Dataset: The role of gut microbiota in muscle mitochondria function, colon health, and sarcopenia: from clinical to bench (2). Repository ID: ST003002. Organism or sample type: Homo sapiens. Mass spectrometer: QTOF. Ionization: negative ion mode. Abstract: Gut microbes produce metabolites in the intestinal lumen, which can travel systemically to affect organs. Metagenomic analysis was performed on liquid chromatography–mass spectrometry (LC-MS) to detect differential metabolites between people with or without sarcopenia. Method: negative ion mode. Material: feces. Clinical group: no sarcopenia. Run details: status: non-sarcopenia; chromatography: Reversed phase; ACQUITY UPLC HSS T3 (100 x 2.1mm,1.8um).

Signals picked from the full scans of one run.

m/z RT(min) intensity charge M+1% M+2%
157.863 1.39 3.1e2 - - -
185.055 1.39 3.6e2 - - -
181.839 1.39 2.8e2 - - -
151.887 1.40 3.0e2 - - -
124.041 1.41 3.8e2 - - -
193.815 1.41 3.2e2 - - -
232.028 1.41 3.0e2 - - -
127.871 1.42 9.3e2 - - -
158.082 1.42 3.9e2 - - -
245.896 1.42 3.5e2 - - -
201.835 1.42 3.5e2 - - -
215.140 1.43 1.0e3 - - -
145.862 1.43 4.3e2 - - -
144.066 1.44 9.1e2 - - -
203.886 1.44 4.1e2 - - -
287.054 1.44 5.0e2 - - -
186.856 1.44 3.4e2 - - -
87.010 1.44 3.2e2 - - -
135.031 1.45 8.3e2 - - -
114.056 1.45 7.7e2 - - -
129.056 1.45 5.4e2 - - -
280.028 1.45 4.8e2 - - -
197.903 1.45 3.0e2 - - -
254.067 1.46 1.3e3 - - -
393.893 1.46 3.1e2 - - -
179.841 1.48 6.8e2 - - -
124.891 1.48 3.8e2 - - -
468.149 1.49 5.0e2 - - -
223.847 1.49 5.5e2 - - -
158.847 1.49 4.1e2 - - -
180.115 1.49 4.0e2 - - -
210.900 1.49 3.9e2 - - -
183.066 1.49 3.0e2 - - -
495.168 1.50 9.4e2 - - -
211.072 1.50 6.4e2 - - -
238.082 1.50 5.9e2 - - -
153.042 1.50 5.5e2 - - -
234.044 1.52 3.2e2 - - -
209.948 1.53 4.6e2 - - -
157.061 1.53 4.4e2 - - -
110.985 1.53 2.5e2 - - -
182.046 1.54 1.1e3 - - -
239.931 1.54 7.2e2 - - -
138.056 1.54 4.2e2 - - -
193.816 1.54 3.4e2 - - -
217.884 1.54 1.2e3 - - -
275.907 1.54 5.1e2 - - -
97.960 1.54 4.3e2 - - -
277.904 1.54 4.3e2 - - -
268.953 1.54 2.7e2 - - -
182.897 1.54 2.6e2 - - -
159.066 1.55 1.3e3 - - -
251.863 1.55 9.4e2 - - -
255.858 1.55 4.4e2 - - -
263.976 1.55 4.1e2 - - -
156.066 1.55 2.7e2 - - -
267.073 1.56 8.7e2 - - -
253.861 1.56 8.6e2 - - -
200.863 1.56 7.3e2 - - -
108.046 1.56 3.5e2 - - -
257.077 1.57 5.5e2 - - -
202.861 1.57 4.5e2 - - -
185.055 1.58 3.3e2 - - -
151.026 1.59 6.7e2 - - -
253.082 1.59 5.0e2 - - -
145.051 1.59 4.3e2 - - -
171.030 1.59 4.1e2 - - -
381.035 1.59 3.4e2 - - -
232.975 1.60 3.0e2 - - -
197.032 1.61 1.1e3 - - -
384.934 1.61 4.0e2 - - -
188.093 1.62 1.3e3 - - -
177.845 1.62 6.8e2 - - -
217.119 1.62 4.6e2 - - -
97.961 1.62 3.5e2 - - -
201.835 1.62 2.7e2 - - -
225.929 1.63 8.8e2 - - -
195.933 1.63 3.8e2 - - -
185.874 1.63 2.9e2 - - -
141.017 1.64 3.2e2 - - -
197.903 1.64 2.9e2 - - -
267.940 1.64 2.5e2 - - -
201.889 1.64 6.1e2 - - -
222.952 1.64 5.0e2 - - -
192.958 1.64 4.6e2 - - -
184.884 1.64 4.2e2 - - -
177.022 1.64 3.9e2 - - -
180.831 1.64 3.5e2 - - -
172.062 1.64 2.9e2 - - -
189.957 1.65 1.3e3 - - -
335.064 1.65 1.0e3 - - -
243.896 1.65 5.2e2 - - -
245.896 1.66 3.4e2 - - -
165.912 1.67 6.2e2 - - -
251.095 1.67 5.9e2 - - -
170.884 1.67 4.9e2 - - -
186.856 1.67 3.0e2 - - -
258.145 1.69 6.6e2 - - -
178.834 1.69 1.0e3 - - -
244.130 1.69 2.6e2 - - -
201.124 1.70 6.5e2 - - -
144.066 1.71 9.1e2 - - -
387.140 1.71 8.9e2 - - -
261.977 1.71 5.9e2 - - -
181.054 1.71 4.9e2 - - -
302.065 1.71 3.5e2 - - -
188.993 1.71 3.5e2 - - -
295.870 1.72 1.4e3 - - -
153.017 1.72 8.7e2 - - -
315.988 1.72 6.5e2 - - -
282.918 1.72 5.6e2 - - -
229.003 1.72 4.6e2 - - -
259.894 1.72 4.2e2 - - -
237.933 1.72 3.5e2 - - -
158.847 1.72 3.4e2 - - -
134.047 1.72 3.3e2 - - -
289.092 1.72 3.0e2 - - -
193.816 1.72 2.6e2 - - -
69.035 1.73 1.5e3 - - -
250.984 1.73 9.6e2 - - -
281.913 1.73 6.9e2 - - -
220.930 1.73 6.6e2 - - -
266.949 1.73 6.4e2 - - -
185.962 1.73 5.6e2 - - -
289.881 1.73 3.2e2 - - -
303.987 1.73 3.1e2 - - -
231.977 1.73 9.0e2 - - -
216.012 1.73 7.4e2 - - -
139.889 1.73 6.4e2 - - -
285.059 1.73 5.3e2 - - -
183.879 1.73 4.6e2 - - -
301.024 1.73 3.9e2 - - -
141.885 1.73 3.4e2 - - -
173.045 1.73 3.0e2 - - -
217.119 1.74 3.9e2 - - -
187.061 1.74 3.8e2 - - -
175.061 1.74 3.1e2 - - -
1036.993 1.74 2.5e2 - - -
187.108 1.75 1.0e3 - - -
140.035 1.75 2.8e2 - - -
231.134 1.76 6.5e2 - - -
393.892 1.77 3.9e2 - - -
223.845 1.78 3.3e2 - - -
222.951 1.78 3.0e2 - - -
493.167 1.78 2.8e2 - - -
227.903 1.78 2.7e2 - - -
130.943 1.78 5.1e2 - - -
124.891 1.78 4.1e2 - - -
210.901 1.78 2.3e2 - - -
530.128 1.80 4.3e2 - - -
103.055 1.81 5.4e2 - - -
138.020 1.81 5.2e2 - - -
579.145 1.81 4.7e2 - - -
322.061 1.81 3.6e2 - - -
258.145 1.81 3.5e2 - - -
520.187 1.81 3.1e2 - - -
222.040 1.82 1.4e3 - - -
189.858 1.82 4.7e2 - - -
215.053 1.82 3.9e2 - - -
128.036 1.82 3.6e2 - - -
139.873 1.82 2.7e2 - - -
249.049 1.83 4.8e2 - - -
284.021 1.83 4.7e2 - - -
160.041 1.83 3.6e2 - - -
245.896 1.83 2.7e2 - - -
202.072 1.83 6.9e2 - - -
110.024 1.83 3.4e2 - - -
325.034 1.83 3.2e2 - - -
258.062 1.84 5.3e2 - - -
770.257 1.84 3.8e2 - - -
87.010 1.84 2.7e2 - - -
176.035 1.86 4.7e2 - - -
203.886 1.86 3.9e2 - - -
121.923 1.86 3.1e2 - - -
403.920 1.87 1.4e3 - - -
225.086 1.87 6.6e2 - - -
401.924 1.88 1.2e3 - - -
304.079 1.88 1.1e3 - - -
367.944 1.88 1.0e3 - - -
196.061 1.88 4.9e2 - - -
243.916 1.88 4.8e2 - - -
59.015 1.88 3.3e2 - - -
121.041 1.88 3.0e2 - - -
363.944 1.88 2.9e2 - - -
267.940 1.88 2.6e2 - - -
175.061 1.88 9.1e2 - - -
301.104 1.88 8.8e2 - - -
241.920 1.88 6.2e2 - - -
283.092 1.88 3.1e2 - - -
185.875 1.88 2.7e2 - - -
94.030 1.89 7.5e2 - - -
201.124 1.89 5.1e2 - - -
160.811 1.89 3.3e2 - - -
222.830 1.90 6.7e2 - - -
291.988 1.90 5.6e2 - - -
259.129 1.91 7.5e2 - - -
267.073 1.91 2.8e2 - - -
223.846 1.92 5.6e2 - - -
173.045 1.92 5.1e2 - - -
141.017 1.92 4.1e2 - - -
227.904 1.92 3.2e2 - - -
273.146 1.92 3.1e2 - - -
214.879 1.93 3.1e2 - - -
158.847 1.93 3.0e2 - - -
124.041 1.93 8.5e2 - - -
210.124 1.93 7.3e2 - - -
161.082 1.93 4.9e2 - - -
570.133 1.94 4.5e2 - - -
232.975 1.94 4.3e2 - - -
184.884 1.94 3.6e2 - - -
201.888 1.95 5.5e2 - - -
236.056 1.95 4.2e2 - - -
334.932 1.96 4.8e2 - - -
288.156 1.96 3.9e2 - - -
190.051 1.96 2.8e2 - - -
1036.992 1.96 2.7e2 - - -
358.976 1.97 8.6e2 - - -
115.040 1.98 6.4e2 - - -
209.949 1.98 5.4e2 - - -
284.041 1.98 4.2e2 - - -
210.900 1.98 4.1e2 - - -
393.892 1.98 3.1e2 - - -
245.895 1.98 2.9e2 - - -
563.151 1.98 5.3e2 - - -
144.045 2.00 1.2e3 - - -
232.028 2.00 7.8e2 - - -
469.208 2.00 7.3e2 - - -
188.035 2.00 5.8e2 - - -
258.146 2.00 3.4e2 - - -
180.067 2.01 6.6e2 - - -
213.037 2.01 6.2e2 - - -
229.155 2.02 9.0e2 - - -
123.056 2.02 8.2e2 - - -
125.061 2.03 6.1e2 - - -
220.930 2.03 4.7e2 - - -
229.003 2.03 3.6e2 - - -
318.923 2.03 2.9e2 - - -
295.870 2.03 7.6e2 - - -
231.978 2.03 5.5e2 - - -
285.059 2.03 4.8e2 - - -
250.984 2.04 7.3e2 - - -
216.012 2.04 6.3e2 - - -
238.072 2.04 4.2e2 - - -
261.977 2.04 3.6e2 - - -
259.894 2.04 3.5e2 - - -
342.968 2.05 6.9e2 - - -
259.128 2.05 5.3e2 - - -
297.083 2.05 4.6e2 - - -
185.045 2.05 3.5e2 - - -
108.046 2.05 3.5e2 - - -
378.943 2.06 7.6e2 - - -
306.991 2.06 7.0e2 - - -
380.941 2.06 6.9e2 - - -
146.083 2.06 6.7e2 - - -
281.099 2.06 6.4e2 - - -
344.965 2.06 4.5e2 - - -
514.892 2.06 3.1e2 - - -
197.903 2.08 3.4e2 - - -
80.966 2.08 2.7e2 - - -
187.861 2.09 7.0e2 - - -
321.064 2.09 3.3e2 - - -
161.082 2.10 4.0e2 - - -
228.124 2.11 6.8e2 - - -
395.133 2.11 3.3e2 - - -
201.889 2.12 5.3e2 - - -
245.895 2.12 3.8e2 - - -
122.894 2.13 1.1e3 - - -
202.108 2.13 4.2e2 - - -
227.903 2.13 3.7e2 - - -
983.991 2.13 2.9e2 - - -
223.845 2.13 5.1e2 - - -
210.900 2.13 3.3e2 - - -
268.953 2.13 3.0e2 - - -
251.096 2.14 1.2e3 - - -
554.139 2.15 1.1e3 - - -
145.862 2.15 4.2e2 - - -
141.017 2.15 4.0e2 - - -
203.886 2.16 3.5e2 - - -
189.076 2.17 1.5e3 - - -
203.056 2.17 9.8e2 - - -
117.056 2.17 8.1e2 - - -
293.087 2.17 7.5e2 - - -
294.043 2.17 3.5e2 - - -
115.040 2.17 2.6e2 - - -
381.154 2.18 1.1e3 - - -
168.887 2.18 9.4e2 - - -
192.066 2.18 3.3e2 - - -
214.880 2.18 3.3e2 - - -
955.967 2.18 2.4e2 - - -
269.114 2.19 6.9e2 - - -
191.093 2.19 3.9e2 - - -
311.113 2.19 3.7e2 - - -
215.039 2.20 8.9e2 - - -
176.837 2.21 1.1e3 - - -
983.989 2.21 2.7e2 - - -
393.118 2.21 2.7e2 - - -
195.933 2.22 3.7e2 - - -
231.087 2.22 3.3e2 - - -
187.061 2.23 5.2e2 - - -
220.846 2.23 2.8e2 - - -
113.025 2.23 4.8e2 - - -
379.139 2.24 9.5e2 - - -
189.040 2.25 9.7e2 - - -
157.014 2.25 8.1e2 - - -
108.046 2.25 3.6e2 - - -
233.102 2.26 3.1e2 - - -
97.960 2.26 2.6e2 - - -
297.108 2.27 8.3e2 - - -
228.124 2.27 7.3e2 - - -
176.036 2.27 4.7e2 - - -
165.056 2.27 2.8e2 - - -
117.035 2.28 6.7e2 - - -
135.046 2.28 3.4e2 - - -
159.032 2.28 7.6e2 - - -
251.030 2.28 5.5e2 - - -
154.014 2.30 3.8e2 - - -
545.128 2.31 8.6e2 - - -
210.077 2.31 5.4e2 - - -
277.084 2.31 4.9e2 - - -
365.971 2.31 4.3e2 - - -
158.081 2.31 3.5e2 - - -
119.037 2.31 3.2e2 - - -
304.103 2.32 4.0e2 - - -
227.140 2.32 2.9e2 - - -
514.892 2.32 2.8e2 - - -
124.041 2.32 9.7e2 - - -
180.029 2.32 7.3e2 - - -
243.897 2.32 4.5e2 - - -
137.024 2.32 3.6e2 - - -
211.048 2.33 7.5e2 - - -
197.046 2.33 5.3e2 - - -
197.903 2.33 3.2e2 - - -
243.895 2.34 3.9e2 - - -
123.045 2.35 1.1e3 - - -
453.197 2.35 5.5e2 - - -
97.961 2.35 2.9e2 - - -
216.124 2.36 1.3e3 - - -
146.025 2.36 2.9e2 - - -
243.134 2.37 9.8e2 - - -
217.851 2.37 3.0e2 - - -
144.046 2.38 3.3e2 - - -
117.056 2.39 4.8e2 - - -
257.060 2.39 3.7e2 - - -
116.051 2.39 3.2e2 - - -
397.150 2.40 4.1e2 - - -
229.155 2.41 9.8e2 - - -
167.035 2.41 5.6e2 - - -
85.066 2.41 4.1e2 - - -
185.083 2.41 2.8e2 - - -
101.061 2.42 1.0e3 - - -
150.056 2.42 9.9e2 - - -
255.936 2.42 6.9e2 - - -
83.051 2.42 8.1e2 - - -
257.932 2.42 4.2e2 - - -
200.030 2.43 1.3e3 - - -
981.016 2.43 3.8e2 - - -
189.076 2.44 1.1e3 - - -
187.061 2.45 7.5e2 - - -
194.046 2.45 4.5e2 - - -
155.071 2.45 3.9e2 - - -
135.046 2.46 4.3e2 - - -
163.040 2.46 3.7e2 - - -
108.022 2.46 3.2e2 - - -
59.015 2.47 5.2e2 - - -
269.067 2.47 4.2e2 - - -
247.108 2.47 9.9e2 - - -
209.046 2.47 7.0e2 - - -
115.041 2.47 3.6e2 - - -
287.068 2.47 3.1e2 - - -
210.041 2.48 7.6e2 - - -
88.041 2.48 7.4e2 - - -
254.066 2.48 3.9e2 - - -
363.940 2.48 3.1e2 - - -
181.050 2.49 1.0e3 - - -
175.098 2.49 6.8e2 - - -
99.046 2.49 5.6e2 - - -
158.847 2.49 4.2e2 - - -
397.186 2.50 7.9e2 - - -
332.089 2.50 7.4e2 - - -
258.051 2.52 9.7e2 - - -
622.195 2.52 8.1e2 1 42 -
359.081 2.52 7.1e2 - - -
222.077 2.52 3.8e2 - - -
365.134 2.52 3.2e2 - - -
259.118 2.52 3.1e2 - - -
154.052 2.52 3.9e2 - - -
305.891 2.52 3.5e2 - - -
347.114 2.52 3.2e2 - - -
172.098 2.53 1.2e3 - - -
269.914 2.53 6.9e2 - - -
359.108 2.53 3.2e2 - - -
983.989 2.54 3.1e2 - - -
188.035 2.55 1.4e3 - - -
193.816 2.55 2.7e2 - - -
166.866 2.55 2.6e2 - - -
453.198 2.56 6.2e2 - - -
158.847 2.56 3.0e2 - - -
955.967 2.56 2.6e2 - - -
223.844 2.57 5.5e2 - - -
263.140 2.57 3.3e2 - - -
